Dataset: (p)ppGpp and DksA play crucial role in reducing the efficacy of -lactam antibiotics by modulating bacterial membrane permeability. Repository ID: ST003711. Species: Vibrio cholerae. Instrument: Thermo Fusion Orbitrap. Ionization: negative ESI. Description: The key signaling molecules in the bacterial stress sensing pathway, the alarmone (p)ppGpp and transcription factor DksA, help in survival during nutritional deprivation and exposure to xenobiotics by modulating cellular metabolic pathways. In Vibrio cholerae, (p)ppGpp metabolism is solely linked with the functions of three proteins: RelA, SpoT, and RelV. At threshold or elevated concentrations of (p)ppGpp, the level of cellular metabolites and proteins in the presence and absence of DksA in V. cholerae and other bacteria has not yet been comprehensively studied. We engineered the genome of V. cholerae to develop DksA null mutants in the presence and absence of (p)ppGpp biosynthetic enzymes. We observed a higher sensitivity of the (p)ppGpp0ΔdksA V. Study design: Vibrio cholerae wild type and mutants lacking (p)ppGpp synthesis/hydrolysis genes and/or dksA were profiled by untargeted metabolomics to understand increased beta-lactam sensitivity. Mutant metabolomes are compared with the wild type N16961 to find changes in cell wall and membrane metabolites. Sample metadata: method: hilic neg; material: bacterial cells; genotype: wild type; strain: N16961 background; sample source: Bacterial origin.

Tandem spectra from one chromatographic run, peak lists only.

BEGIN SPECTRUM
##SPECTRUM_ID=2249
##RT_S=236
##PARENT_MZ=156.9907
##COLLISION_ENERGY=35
59.014 [1000]
END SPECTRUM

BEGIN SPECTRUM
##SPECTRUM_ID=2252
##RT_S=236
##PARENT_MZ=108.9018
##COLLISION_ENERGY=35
55.149 [842]
56.857 [800]
61.114 [1000]
80.730 [696]
97.009 [839]
END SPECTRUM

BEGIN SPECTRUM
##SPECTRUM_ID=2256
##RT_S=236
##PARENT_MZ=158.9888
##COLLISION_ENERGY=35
51.008 [20]
59.014 [1000]
60.017 [26]
61.018 [58]
116.928 [31]
END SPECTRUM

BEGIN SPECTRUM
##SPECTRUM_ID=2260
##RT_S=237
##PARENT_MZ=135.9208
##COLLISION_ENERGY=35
61.988 [1000]
99.098 [96]
99.925 [215]
100.925 [106]
116.936 [109]
END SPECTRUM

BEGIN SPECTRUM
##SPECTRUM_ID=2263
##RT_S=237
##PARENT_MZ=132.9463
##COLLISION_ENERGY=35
59.013 [1000]
62.006 [246]
65.032 [265]
99.988 [253]
111.842 [243]
115.140 [219]
119.988 [256]
END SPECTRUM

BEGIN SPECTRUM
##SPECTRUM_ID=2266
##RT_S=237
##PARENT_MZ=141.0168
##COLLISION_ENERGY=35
59.014 [1000]
END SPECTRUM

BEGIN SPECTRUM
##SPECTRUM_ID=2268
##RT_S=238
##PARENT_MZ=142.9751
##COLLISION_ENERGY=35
59.014 [1000]
END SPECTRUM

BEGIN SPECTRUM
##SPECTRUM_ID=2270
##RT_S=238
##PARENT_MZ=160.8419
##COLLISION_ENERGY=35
59.013 [305]
61.988 [286]
70.057 [220]
116.928 [458]
158.890 [205]
160.842 [1000]
END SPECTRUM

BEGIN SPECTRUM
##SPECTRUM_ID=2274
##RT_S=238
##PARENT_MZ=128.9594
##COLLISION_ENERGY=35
53.761 [1000]
62.700 [759]
73.122 [753]
73.784 [783]
73.809 [734]
74.593 [725]
75.178 [720]
76.062 [801]
84.267 [684]
95.043 [812]
99.614 [773]
119.200 [824]
END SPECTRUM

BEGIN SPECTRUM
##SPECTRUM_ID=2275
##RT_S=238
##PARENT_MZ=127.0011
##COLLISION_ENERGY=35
54.839 [96]
55.399 [99]
55.611 [99]
59.013 [1000]
66.950 [93]
68.162 [95]
74.147 [91]
94.569 [90]
104.380 [91]
112.255 [95]
120.690 [95]
123.894 [101]
END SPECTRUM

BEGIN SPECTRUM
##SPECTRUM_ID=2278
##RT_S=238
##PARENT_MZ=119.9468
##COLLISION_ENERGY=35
59.014 [1000]
60.017 [66]
END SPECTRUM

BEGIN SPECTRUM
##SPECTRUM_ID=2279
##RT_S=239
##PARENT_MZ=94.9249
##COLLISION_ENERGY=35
50.011 [959]
53.146 [1000]
82.396 [832]
82.756 [910]
END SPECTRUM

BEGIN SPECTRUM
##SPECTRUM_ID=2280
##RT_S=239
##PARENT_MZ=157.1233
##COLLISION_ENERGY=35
59.014 [1000]
END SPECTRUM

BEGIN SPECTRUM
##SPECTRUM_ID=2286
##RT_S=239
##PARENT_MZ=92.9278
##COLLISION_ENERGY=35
50.961 [624]
59.013 [675]
65.014 [1000]
65.975 [565]
65.998 [988]
END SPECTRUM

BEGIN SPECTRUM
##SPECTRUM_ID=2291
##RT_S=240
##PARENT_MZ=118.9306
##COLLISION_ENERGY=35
59.014 [1000]
END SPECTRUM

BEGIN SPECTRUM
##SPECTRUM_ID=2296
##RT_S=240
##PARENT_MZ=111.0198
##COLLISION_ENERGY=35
53.382 [895]
54.759 [871]
74.889 [981]
88.797 [926]
93.303 [1000]
END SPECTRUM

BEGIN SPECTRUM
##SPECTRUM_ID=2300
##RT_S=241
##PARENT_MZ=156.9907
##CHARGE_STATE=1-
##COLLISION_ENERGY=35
59.014 [1000]
END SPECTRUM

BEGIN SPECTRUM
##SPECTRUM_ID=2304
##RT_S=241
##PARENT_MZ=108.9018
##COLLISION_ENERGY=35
50.232 [736]
52.260 [696]
52.323 [785]
58.162 [785]
60.318 [801]
63.042 [799]
81.739 [782]
90.436 [875]
91.646 [1000]
100.768 [917]
END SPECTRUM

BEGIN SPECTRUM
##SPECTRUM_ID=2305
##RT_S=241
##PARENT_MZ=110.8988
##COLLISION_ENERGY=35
51.074 [780]
53.429 [1000]
58.230 [942]
58.532 [976]
64.662 [850]
72.127 [792]
72.990 [884]
88.250 [889]
93.275 [762]
END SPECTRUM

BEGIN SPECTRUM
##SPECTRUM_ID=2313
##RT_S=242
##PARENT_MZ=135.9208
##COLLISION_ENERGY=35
61.988 [1000]
101.871 [161]
133.127 [156]
END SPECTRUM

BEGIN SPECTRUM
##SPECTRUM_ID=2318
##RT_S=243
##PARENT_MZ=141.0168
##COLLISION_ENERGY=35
59.014 [1000]
END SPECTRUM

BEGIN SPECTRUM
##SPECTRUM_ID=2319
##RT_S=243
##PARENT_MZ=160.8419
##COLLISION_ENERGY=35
51.282 [342]
59.014 [778]
86.643 [387]
118.569 [456]
125.710 [402]
157.949 [395]
160.841 [1000]
END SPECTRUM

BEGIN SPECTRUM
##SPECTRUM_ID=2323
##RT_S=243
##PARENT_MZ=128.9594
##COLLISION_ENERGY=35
50.371 [679]
67.709 [684]
107.067 [1000]
124.586 [782]
END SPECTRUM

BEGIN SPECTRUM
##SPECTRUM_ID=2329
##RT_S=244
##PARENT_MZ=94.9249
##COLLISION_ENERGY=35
52.456 [904]
53.157 [1000]
56.636 [885]
68.884 [934]
92.896 [856]
END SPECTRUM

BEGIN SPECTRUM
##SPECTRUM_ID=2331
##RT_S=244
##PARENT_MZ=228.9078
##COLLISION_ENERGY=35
99.008 [329]
149.984 [225]
149.991 [325]
150.012 [249]
154.975 [1000]
END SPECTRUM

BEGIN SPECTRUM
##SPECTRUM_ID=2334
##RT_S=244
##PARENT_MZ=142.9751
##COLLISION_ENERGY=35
59.014 [1000]
END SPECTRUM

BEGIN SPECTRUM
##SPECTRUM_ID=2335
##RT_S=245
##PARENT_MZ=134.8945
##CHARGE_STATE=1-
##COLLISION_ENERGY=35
92.025 [74]
99.926 [474]
107.036 [124]
107.050 [98]
134.894 [1000]
END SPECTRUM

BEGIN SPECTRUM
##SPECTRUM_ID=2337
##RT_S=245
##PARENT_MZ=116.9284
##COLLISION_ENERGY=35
73.029 [1000]
99.008 [70]
END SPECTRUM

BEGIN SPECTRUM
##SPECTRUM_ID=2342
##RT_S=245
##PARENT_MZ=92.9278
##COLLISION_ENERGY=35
55.688 [828]
56.651 [919]
65.014 [947]
65.998 [1000]
81.692 [733]
END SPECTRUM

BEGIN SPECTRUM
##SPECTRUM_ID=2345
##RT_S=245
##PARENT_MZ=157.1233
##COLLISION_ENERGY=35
59.014 [1000]
END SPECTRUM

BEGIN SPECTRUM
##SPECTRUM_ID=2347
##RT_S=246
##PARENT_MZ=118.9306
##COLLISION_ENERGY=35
59.014 [1000]
END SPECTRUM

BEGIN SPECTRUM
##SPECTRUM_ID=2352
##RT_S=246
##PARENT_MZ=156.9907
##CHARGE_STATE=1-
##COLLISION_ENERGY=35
59.014 [1000]
END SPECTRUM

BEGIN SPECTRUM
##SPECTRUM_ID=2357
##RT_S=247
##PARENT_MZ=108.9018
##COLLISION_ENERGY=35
50.527 [1000]
65.239 [937]
END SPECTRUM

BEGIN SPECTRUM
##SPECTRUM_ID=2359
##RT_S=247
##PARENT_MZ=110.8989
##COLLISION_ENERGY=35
57.260 [719]
60.482 [815]
63.138 [857]
68.199 [817]
72.469 [1000]
72.622 [917]
89.884 [864]
93.313 [812]
100.413 [833]
END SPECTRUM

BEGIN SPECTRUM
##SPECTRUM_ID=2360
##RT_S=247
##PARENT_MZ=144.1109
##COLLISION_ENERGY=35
60.017 [450]
67.098 [446]
88.957 [409]
144.111 [1000]
END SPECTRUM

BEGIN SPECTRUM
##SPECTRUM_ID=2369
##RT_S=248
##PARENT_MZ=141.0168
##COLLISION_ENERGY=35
59.014 [1000]
END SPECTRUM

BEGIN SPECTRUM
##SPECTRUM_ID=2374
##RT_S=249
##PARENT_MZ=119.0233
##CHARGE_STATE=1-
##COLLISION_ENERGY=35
59.014 [1000]
END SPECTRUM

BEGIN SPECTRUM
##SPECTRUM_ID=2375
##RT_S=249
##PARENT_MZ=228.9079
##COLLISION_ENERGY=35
123.018 [136]
129.021 [134]
131.163 [124]
154.975 [1000]
END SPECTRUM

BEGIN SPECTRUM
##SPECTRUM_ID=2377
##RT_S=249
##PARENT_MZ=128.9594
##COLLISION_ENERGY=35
54.906 [1000]
69.612 [863]
84.433 [804]
89.226 [945]
93.914 [893]
104.004 [899]
END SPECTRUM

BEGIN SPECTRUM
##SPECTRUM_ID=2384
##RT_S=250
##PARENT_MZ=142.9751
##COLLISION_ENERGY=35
58.009 [21]
59.014 [1000]
END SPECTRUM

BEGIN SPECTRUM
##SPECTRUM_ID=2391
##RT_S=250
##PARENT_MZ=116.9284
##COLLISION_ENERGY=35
73.029 [1000]
99.008 [73]
END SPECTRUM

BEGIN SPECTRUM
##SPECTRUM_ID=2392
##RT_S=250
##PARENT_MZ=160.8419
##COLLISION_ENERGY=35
63.143 [325]
66.624 [337]
88.513 [349]
110.280 [338]
114.483 [439]
123.385 [338]
126.513 [300]
129.314 [358]
131.767 [310]
133.147 [360]
134.023 [311]
143.546 [323]
160.842 [1000]
END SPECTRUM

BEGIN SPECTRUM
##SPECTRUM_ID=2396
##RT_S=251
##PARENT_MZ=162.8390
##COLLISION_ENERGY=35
59.013 [473]
61.988 [518]
141.872 [360]
162.839 [1000]
END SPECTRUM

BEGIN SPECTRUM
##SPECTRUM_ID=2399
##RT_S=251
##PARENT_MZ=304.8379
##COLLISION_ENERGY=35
76.074 [571]
110.899 [562]
117.019 [822]
149.983 [615]
150.000 [719]
150.009 [578]
150.017 [472]
154.975 [1000]
170.139 [514]
267.731 [470]
276.967 [546]
278.185 [522]
294.297 [488]
299.355 [627]
END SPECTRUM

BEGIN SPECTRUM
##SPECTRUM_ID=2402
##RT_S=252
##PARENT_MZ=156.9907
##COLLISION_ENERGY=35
59.014 [1000]
END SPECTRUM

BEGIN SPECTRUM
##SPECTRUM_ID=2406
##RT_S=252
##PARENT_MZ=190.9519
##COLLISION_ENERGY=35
73.029 [921]
99.008 [88]
117.019 [1000]
END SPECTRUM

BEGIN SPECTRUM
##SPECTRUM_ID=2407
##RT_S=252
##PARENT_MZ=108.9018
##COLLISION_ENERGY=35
57.982 [1000]
59.372 [857]
63.065 [781]
67.133 [807]
72.825 [837]
74.733 [852]
77.264 [891]
78.843 [884]
97.553 [958]
98.402 [928]
106.700 [856]
106.707 [907]
END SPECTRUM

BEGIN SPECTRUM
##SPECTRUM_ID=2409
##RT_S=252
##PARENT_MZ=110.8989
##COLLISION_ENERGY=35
52.567 [798]
57.494 [1000]
62.090 [819]
68.799 [969]
END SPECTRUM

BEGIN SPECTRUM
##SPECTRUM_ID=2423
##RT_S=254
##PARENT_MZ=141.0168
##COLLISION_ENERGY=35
59.014 [1000]
END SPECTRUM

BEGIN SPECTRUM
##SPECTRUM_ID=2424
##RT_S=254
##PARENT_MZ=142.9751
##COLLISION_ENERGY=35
59.014 [1000]
END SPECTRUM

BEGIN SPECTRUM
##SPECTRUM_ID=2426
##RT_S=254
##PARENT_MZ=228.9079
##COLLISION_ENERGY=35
53.262 [167]
55.488 [140]
59.465 [142]
75.945 [135]
91.692 [153]
99.008 [169]
107.791 [136]
116.578 [157]
138.413 [144]
154.975 [1000]
173.554 [445]
175.515 [172]
END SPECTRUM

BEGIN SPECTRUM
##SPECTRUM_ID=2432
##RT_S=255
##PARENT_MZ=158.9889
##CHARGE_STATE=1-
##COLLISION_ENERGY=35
59.013 [1000]
60.017 [32]
61.018 [51]
END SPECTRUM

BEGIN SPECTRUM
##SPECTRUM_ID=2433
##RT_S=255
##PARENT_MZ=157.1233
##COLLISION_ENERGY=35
59.014 [1000]
END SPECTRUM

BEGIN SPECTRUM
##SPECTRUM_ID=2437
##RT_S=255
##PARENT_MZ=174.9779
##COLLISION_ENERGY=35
50.178 [147]
59.631 [121]
64.173 [120]
66.839 [120]
67.235 [128]
73.029 [1000]
117.019 [944]
156.464 [126]
END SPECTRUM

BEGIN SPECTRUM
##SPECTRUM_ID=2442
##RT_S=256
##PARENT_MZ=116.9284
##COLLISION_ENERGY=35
73.029 [1000]
99.008 [69]
END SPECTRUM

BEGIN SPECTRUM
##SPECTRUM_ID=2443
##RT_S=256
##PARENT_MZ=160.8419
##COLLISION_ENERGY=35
59.014 [229]
64.952 [222]
90.024 [179]
160.842 [1000]
END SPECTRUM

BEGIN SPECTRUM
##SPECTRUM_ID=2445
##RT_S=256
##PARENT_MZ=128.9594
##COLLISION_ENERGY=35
51.394 [1000]
53.485 [915]
57.852 [955]
67.122 [952]
75.318 [830]
81.746 [909]
96.559 [887]
END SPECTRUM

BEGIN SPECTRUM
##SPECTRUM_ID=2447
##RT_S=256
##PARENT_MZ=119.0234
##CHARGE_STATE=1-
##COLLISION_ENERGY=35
59.014 [1000]
END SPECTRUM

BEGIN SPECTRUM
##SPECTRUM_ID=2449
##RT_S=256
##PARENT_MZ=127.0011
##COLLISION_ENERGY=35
57.020 [82]
57.902 [87]
59.013 [1000]
65.971 [99]
END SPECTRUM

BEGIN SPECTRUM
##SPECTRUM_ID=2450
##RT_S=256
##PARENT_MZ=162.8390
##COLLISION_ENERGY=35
61.988 [807]
66.026 [279]
149.980 [384]
149.988 [430]
150.005 [345]
150.012 [294]
150.020 [410]
162.839 [1000]
END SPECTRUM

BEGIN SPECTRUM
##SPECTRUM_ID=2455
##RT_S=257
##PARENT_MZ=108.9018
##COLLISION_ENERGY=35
51.707 [1000]
56.939 [787]
59.271 [782]
83.384 [760]
89.552 [923]
103.103 [830]
END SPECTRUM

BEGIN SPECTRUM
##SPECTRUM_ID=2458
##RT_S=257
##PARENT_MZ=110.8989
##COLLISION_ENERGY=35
63.917 [925]
66.007 [939]
70.097 [1000]
END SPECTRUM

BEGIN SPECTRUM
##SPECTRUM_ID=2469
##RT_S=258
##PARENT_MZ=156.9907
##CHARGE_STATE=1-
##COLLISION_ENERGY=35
59.014 [1000]
END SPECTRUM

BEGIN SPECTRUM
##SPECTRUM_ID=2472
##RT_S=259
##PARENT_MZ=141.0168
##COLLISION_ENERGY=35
59.014 [1000]
END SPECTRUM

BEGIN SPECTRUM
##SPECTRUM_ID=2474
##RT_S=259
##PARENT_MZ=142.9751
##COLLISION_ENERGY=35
59.014 [1000]
END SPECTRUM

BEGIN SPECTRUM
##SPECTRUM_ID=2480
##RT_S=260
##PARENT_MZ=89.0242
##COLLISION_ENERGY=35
59.518 [510]
71.112 [514]
74.861 [629]
89.024 [1000]
END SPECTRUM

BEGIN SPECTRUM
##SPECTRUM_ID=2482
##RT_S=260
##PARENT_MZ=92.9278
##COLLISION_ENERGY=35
59.013 [719]
64.006 [544]
65.014 [1000]
80.094 [534]
END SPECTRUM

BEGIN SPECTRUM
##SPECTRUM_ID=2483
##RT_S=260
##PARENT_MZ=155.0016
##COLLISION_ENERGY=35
59.014 [1000]
111.019 [49]
END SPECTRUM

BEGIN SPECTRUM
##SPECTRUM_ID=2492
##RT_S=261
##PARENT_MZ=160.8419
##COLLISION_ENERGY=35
55.968 [149]
59.013 [316]
112.096 [156]
116.928 [200]
118.956 [161]
135.906 [143]
160.842 [1000]
END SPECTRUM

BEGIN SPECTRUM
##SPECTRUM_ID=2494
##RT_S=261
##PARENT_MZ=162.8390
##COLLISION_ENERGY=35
61.988 [437]
63.998 [211]
82.977 [252]
84.014 [227]
106.145 [202]
119.050 [261]
162.838 [1000]
END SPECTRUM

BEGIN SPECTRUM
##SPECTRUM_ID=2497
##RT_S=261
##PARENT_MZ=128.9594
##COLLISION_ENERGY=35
57.034 [852]
66.072 [896]
76.014 [935]
110.925 [1000]
END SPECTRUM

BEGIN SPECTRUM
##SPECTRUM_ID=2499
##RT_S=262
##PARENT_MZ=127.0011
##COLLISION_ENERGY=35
53.963 [81]
59.013 [1000]
87.962 [93]
122.155 [93]
END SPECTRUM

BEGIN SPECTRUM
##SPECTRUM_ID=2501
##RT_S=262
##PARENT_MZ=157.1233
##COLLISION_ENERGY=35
59.014 [1000]
END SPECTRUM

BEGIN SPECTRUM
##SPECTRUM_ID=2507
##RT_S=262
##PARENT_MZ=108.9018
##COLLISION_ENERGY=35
73.449 [879]
75.865 [1000]
79.551 [916]
98.545 [865]
END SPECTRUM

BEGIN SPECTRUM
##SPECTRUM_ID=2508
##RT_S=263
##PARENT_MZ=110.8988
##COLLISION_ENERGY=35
50.074 [769]
52.580 [979]
55.219 [1000]
61.742 [917]
74.792 [988]
82.527 [983]
88.421 [925]
END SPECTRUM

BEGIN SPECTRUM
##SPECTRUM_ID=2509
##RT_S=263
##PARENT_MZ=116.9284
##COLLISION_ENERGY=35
73.029 [1000]
99.008 [71]
99.925 [34]
116.928 [24]
END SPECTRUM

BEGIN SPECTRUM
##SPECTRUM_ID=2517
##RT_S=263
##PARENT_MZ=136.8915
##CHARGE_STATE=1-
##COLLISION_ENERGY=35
61.988 [326]
65.073 [155]
93.034 [170]
97.915 [168]
99.925 [583]
136.891 [1000]
END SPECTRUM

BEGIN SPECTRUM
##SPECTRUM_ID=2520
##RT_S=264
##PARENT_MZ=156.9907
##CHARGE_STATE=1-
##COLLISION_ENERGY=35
59.014 [1000]
END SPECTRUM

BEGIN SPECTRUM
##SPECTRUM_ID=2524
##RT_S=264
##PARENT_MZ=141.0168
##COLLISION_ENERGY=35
59.014 [1000]
END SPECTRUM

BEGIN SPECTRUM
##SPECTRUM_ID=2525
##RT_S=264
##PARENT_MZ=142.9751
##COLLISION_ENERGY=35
59.013 [1000]
END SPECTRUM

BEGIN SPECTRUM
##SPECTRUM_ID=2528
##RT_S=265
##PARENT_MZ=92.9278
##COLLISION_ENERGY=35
59.013 [688]
65.014 [1000]
68.894 [497]
71.982 [464]
END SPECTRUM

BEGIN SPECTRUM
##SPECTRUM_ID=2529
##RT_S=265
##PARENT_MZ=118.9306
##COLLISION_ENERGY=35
59.014 [1000]
END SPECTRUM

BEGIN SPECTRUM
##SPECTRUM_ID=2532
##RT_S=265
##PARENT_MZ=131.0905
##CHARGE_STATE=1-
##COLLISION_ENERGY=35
61.505 [186]
67.210 [205]
67.267 [197]
75.372 [201]
81.561 [188]
86.608 [204]
89.722 [197]
89.805 [195]
101.524 [245]
103.808 [189]
106.734 [182]
107.858 [223]
127.286 [196]
131.090 [1000]
END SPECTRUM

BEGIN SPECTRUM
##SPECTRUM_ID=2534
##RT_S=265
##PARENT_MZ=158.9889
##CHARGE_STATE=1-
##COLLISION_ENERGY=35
59.014 [1000]
60.017 [34]
61.018 [57]
116.928 [23]
END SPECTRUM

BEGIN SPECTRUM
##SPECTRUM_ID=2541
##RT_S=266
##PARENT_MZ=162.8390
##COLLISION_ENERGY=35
59.924 [107]
61.988 [251]
67.921 [103]
75.086 [135]
162.838 [1000]
END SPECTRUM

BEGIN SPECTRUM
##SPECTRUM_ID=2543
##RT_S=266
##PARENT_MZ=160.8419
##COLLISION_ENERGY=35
53.135 [149]
53.259 [173]
61.532 [174]
69.190 [145]
116.928 [317]
131.977 [179]
150.204 [150]
155.322 [140]
160.842 [1000]
END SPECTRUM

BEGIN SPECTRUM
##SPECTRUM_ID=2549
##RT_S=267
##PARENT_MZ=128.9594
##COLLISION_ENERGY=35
51.168 [912]
55.947 [836]
63.145 [1000]
67.305 [912]
69.161 [994]
69.316 [876]
71.233 [915]
77.984 [919]
80.124 [911]
END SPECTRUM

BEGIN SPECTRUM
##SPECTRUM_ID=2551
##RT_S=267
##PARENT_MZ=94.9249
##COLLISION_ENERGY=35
59.142 [884]
59.748 [803]
59.858 [905]
67.408 [1000]
67.730 [824]
69.065 [900]
82.392 [879]
87.869 [825]
END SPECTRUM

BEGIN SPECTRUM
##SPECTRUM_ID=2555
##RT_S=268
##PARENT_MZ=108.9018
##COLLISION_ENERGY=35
52.525 [894]
61.685 [981]
64.580 [906]
64.744 [929]
65.025 [1000]
67.933 [875]
END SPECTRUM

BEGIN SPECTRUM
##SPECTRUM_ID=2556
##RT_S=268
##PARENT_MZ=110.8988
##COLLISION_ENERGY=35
58.903 [798]
79.961 [1000]
97.017 [803]
END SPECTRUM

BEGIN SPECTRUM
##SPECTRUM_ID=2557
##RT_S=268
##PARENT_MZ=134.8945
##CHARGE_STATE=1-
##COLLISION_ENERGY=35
59.013 [86]
99.925 [298]
107.036 [170]
107.050 [66]
134.894 [1000]
END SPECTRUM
